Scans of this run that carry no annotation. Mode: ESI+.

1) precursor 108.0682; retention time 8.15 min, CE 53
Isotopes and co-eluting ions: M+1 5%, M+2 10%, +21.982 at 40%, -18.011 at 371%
strong (>30%): 62.9999 67.0292 92.0049

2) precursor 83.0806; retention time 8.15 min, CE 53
strong (>30%): 51.2005 53.3761 57.8282

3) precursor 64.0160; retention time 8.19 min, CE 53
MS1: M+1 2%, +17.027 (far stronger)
strong (>30%): 64.0184
medium (5-30%): 53.3348 54.5357

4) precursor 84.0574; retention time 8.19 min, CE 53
strong (>30%): 53.0027 56.0498

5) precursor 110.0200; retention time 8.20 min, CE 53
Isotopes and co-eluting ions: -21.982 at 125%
strong (>30%): 69.0448 101.9679
medium (5-30%): 50.9511

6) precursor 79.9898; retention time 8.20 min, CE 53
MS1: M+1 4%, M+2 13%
strong (>30%): 52.4900 53.0220 63.6292 63.9677 77.9006

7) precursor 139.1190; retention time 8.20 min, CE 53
strong (>30%): 92.1104 98.0602 121.0398

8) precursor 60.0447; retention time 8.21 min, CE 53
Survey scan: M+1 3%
strong (>30%): 51.8445

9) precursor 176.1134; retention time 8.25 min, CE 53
strong (>30%): 111.0812 129.1048
medium (5-30%): 98.0778 101.0693
weak (<5%): 85.0745 100.0935

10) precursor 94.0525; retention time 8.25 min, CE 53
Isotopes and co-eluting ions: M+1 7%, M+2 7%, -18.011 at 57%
strong (>30%): 52.0186 67.7165 68.2425 92.0022

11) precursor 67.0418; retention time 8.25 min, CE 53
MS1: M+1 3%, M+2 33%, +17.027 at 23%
strong (>30%): 66.0340 67.0293
medium (5-30%): 67.0376

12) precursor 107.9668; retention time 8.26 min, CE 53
strong (>30%): 63.0001 72.0809 91.9993 92.0057
medium (5-30%): 84.0846 99.9497

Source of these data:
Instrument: Thermo Q Exactive Orbitrap
Study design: Tests whether hypothalamic signalling changes the gut environment. Male mice received intracerebroventricular leptin or saline, and duodenal content was profiled by metabolomics four hours later.
Run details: run type: blank
Project: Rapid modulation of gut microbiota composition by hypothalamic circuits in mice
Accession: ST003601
